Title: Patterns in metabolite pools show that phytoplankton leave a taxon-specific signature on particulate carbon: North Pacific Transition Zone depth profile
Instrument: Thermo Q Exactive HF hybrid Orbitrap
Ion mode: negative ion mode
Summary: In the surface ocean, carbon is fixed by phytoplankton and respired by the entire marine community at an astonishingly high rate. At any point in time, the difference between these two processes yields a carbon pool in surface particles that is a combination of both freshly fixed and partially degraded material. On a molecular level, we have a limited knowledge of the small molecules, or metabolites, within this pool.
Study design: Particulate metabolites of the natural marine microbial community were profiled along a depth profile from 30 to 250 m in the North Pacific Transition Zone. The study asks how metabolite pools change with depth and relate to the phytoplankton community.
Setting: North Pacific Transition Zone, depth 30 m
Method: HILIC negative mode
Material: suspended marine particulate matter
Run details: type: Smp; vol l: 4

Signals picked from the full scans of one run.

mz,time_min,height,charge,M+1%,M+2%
82.040,10.00,6.5e4,-,-,-
130.956,10.00,6.2e4,-,-,-
346.872,10.02,4.2e5,-,-,-
208.934,10.02,3.3e5,-,-,-
286.912,10.02,1.5e5,-,-,-
210.932,10.02,9.7e4,-,-,-
257.939,10.02,8.0e4,-,-,-
65.997,10.02,7.9e4,-,-,-
229.072,10.02,6.0e4,-,-,-
185.045,10.02,4.5e4,-,-,-
107.035,10.03,4.7e5,-,-,-
132.056,10.03,3.4e5,-,-,-
171.066,10.03,1.2e5,-,-,-
181.071,10.05,3.3e5,-,-,-
108.937,10.05,6.3e4,-,-,-
119.034,10.05,3.9e4,-,-,-
60.870,10.06,2.6e5,-,-,-
78.958,10.06,1.7e5,-,-,-
146.082,10.06,1.4e5,-,-,-
206.983,10.08,1.6e5,-,-,-
96.921,10.08,1.2e5,-,-,-
215.056,10.08,7.9e4,-,-,-
204.986,10.09,2.5e5,-,-,-
218.052,10.09,2.1e5,-,-,-
165.025,10.09,2.0e5,-,-,-
225.099,10.09,1.7e5,-,-,-
196.074,10.09,1.7e5,-,-,-
341.024,10.09,1.7e5,-,-,-
169.009,10.09,1.3e5,-,-,-
132.066,10.09,7.9e4,-,-,-
287.137,10.09,7.8e4,-,-,-
119.016,10.09,6.4e4,-,-,-
132.899,10.09,4.0e4,-,-,-
339.027,10.11,2.2e5,-,-,-
198.071,10.11,9.9e4,-,-,-
245.044,10.11,5.4e4,-,-,-
154.017,10.11,5.2e4,-,-,-
171.006,10.11,4.8e4,-,-,-
97.972,10.12,5.1e5,-,-,-
216.056,10.12,1.5e5,-,-,-
